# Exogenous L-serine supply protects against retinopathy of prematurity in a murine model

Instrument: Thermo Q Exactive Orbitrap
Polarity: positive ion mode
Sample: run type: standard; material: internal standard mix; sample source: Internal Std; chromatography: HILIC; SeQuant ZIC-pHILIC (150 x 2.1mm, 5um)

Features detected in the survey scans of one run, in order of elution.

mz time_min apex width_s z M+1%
139.0863 4.07 2.0e4 8 - -
150.1022 4.07 1.9e4 7 - -
175.0974 4.07 1.4e4 17 - -
132.0653 4.07 1.3e4 35 - -
169.0967 4.07 1.2e4 45 - -
161.0916 4.07 1.2e4 43 - -
177.1119 4.07 1.2e4 20 - -
164.0815 4.07 1.2e4 18 - -
151.0611 4.07 1.1e4 39 - -
69.0453 4.07 9.4e3 22 - -
166.1070 4.07 8.1e3 69 - -
93.0451 4.07 7.2e3 45 - -
391.2832 4.09 1.1e4 181 - -
163.0498 4.09 7.5e3 8 - -
182.1383 4.09 7.3e3 22 - -
156.9614 4.09 7.2e3 8 - -
200.0731 4.09 6.5e3 12 - -
298.0961 4.11 5.4e4 35 - -
146.1173 4.11 4.3e4 17 - -
420.3309 4.11 4.0e4 82 1 19
145.0128 4.11 3.3e4 7 - -
386.9730 4.11 2.9e4 11 1 30
391.9596 4.11 2.7e4 55 - -
532.4383 4.11 2.4e4 28 - -
473.3197 4.11 2.2e4 12 - -
339.3442 4.11 2.0e4 196 - -
196.1255 4.11 1.9e4 28 - -
447.3460 4.11 1.7e4 16 - -
353.9352 4.11 1.6e4 93 - -
663.4525 4.11 1.4e4 117 - -
270.3147 4.11 1.3e4 61 - -
313.2727 4.11 1.3e4 63 - -
126.0742 4.11 1.3e4 114 - -
209.1377 4.11 1.2e4 45 - -
469.9371 4.11 1.2e4 76 - -
208.1268 4.11 1.2e4 126 - -
379.2371 4.11 1.2e4 83 - -
515.4118 4.11 1.1e4 107 - -
429.0111 4.11 1.1e4 105 - -
151.0862 4.11 1.1e4 73 - -
